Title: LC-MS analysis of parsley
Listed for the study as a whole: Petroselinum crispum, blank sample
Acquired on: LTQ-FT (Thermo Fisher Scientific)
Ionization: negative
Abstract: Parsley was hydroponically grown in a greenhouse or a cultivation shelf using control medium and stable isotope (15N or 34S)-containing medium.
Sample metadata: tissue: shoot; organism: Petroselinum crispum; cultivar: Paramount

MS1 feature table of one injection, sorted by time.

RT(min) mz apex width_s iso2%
31.67 475.145 8.3e5 30 1
31.82 329.088 1.5e5 28 2
31.94 411.151 6.0e5 22 1
32.22 301.057 2.1e5 38 2
32.26 461.130 2.1e5 26 1
32.30 447.114 1.3e6 24 1
32.54 489.219 1.5e5 17 2
32.62 393.177 1.2e5 17 1
32.66 523.203 1.2e5 22 3
32.83 365.145 2.5e5 18 1
32.83 411.151 1.9e5 18 2
32.99 359.099 1.5e5 7 -
33.07 391.161 8.7e5 19 1
33.10 705.260 7.0e5 17 -
33.10 359.098 4.1e5 9 -
33.23 719.203 3.6e5 13 5
33.23 405.104 1.0e5 17 -
33.35 501.125 1.8e5 25 -
33.60 423.151 1.2e6 21 1
33.60 847.308 1.7e5 17 7
33.68 525.219 2.4e5 19 2
33.68 479.177 1.1e5 24 2
33.91 393.177 1.1e5 19 -
34.03 533.245 1.8e5 14 3
34.15 431.156 2.4e6 19 1
34.15 477.161 4.5e5 19 2
34.15 863.319 2.2e5 15 9
34.15 909.324 1.1e5 15 10
34.63 527.235 3.8e5 18 2
34.63 931.402 1.5e5 14 11
34.63 481.230 1.1e5 16 -
34.70 449.166 5.7e5 18 2
34.70 405.177 5.0e5 18 1
34.70 899.339 3.9e5 16 8
34.74 1061.336 1.5e5 13 16
34.74 907.309 1.3e5 13 14
34.78 503.141 1.1e5 18 3
34.81 611.161 1.3e6 18 4
34.81 457.136 2.1e5 18 1
34.89 903.277 3.3e5 12 9
34.89 459.209 1.2e5 16 -
34.92 1057.305 3.4e5 14 14
34.92 477.162 1.2e5 16 -
34.97 923.304 2.2e5 14 8
34.97 539.199 1.5e5 19 -
34.97 985.341 1.0e5 14 12
35.05 965.278 1.7e5 18 13
35.09 445.135 5.4e6 22 1
35.09 891.277 5.1e6 16 11
35.09 881.329 5.9e5 13 10
35.09 1337.424 1.3e5 16 25
35.12 731.204 7.7e5 13 6
35.12 965.388 1.0e5 11 14
35.16 895.308 2.8e5 15 9
35.19 813.303 8.3e5 24 -
35.19 793.313 6.5e5 10 4
35.25 393.177 5.5e5 14 1
35.25 367.161 3.6e5 17 1
35.25 633.241 1.5e5 14 -
35.29 413.167 3.0e5 14 2
35.29 653.230 1.9e5 17 5
35.33 449.167 1.3e5 17 -
35.33 481.193 1.3e5 26 3
35.36 417.141 1.3e5 16 -
35.36 539.235 1.3e5 12 -
35.40 285.062 3.1e5 31 -
35.67 299.077 7.9e5 19 1
35.70 599.162 1.0e6 15 4
35.70 687.287 2.0e5 13 6
35.70 773.291 1.1e5 13 7
35.73 433.208 1.6e5 17 -
35.77 623.220 3.7e5 17 5
35.81 417.104 8.8e6 26 1
35.81 717.187 1.1e6 17 6
35.81 323.135 3.5e5 17 2
35.85 835.213 3.7e6 22 -
35.85 741.245 5.5e5 13 6
35.99 837.220 3.3e5 22 -
35.99 935.267 1.5e5 17 11
36.07 935.231 1.0e5 16 12
36.10 843.277 1.6e5 14 10
36.10 1027.257 1.0e5 12 16
36.12 609.147 1.9e5 14 4
36.12 539.199 1.3e5 14 -
36.19 561.147 1.1e5 20 4
36.23 595.167 4.7e5 13 3
36.30 457.135 2.4e5 17 2
36.47 425.166 1.1e6 17 2
36.47 805.335 1.8e5 15 7
36.51 379.161 1.3e6 15 1
36.51 673.292 9.0e5 13 5
36.51 293.124 4.3e5 15 -
36.51 503.235 1.9e5 15 2
36.55 483.208 4.0e5 16 1
36.55 863.376 2.6e5 11 9
36.55 523.204 1.3e5 20 -
36.74 521.188 2.1e5 14 2
36.80 609.146 1.5e6 14 4
36.80 505.193 2.3e5 17 3
36.80 459.188 1.4e5 12 -
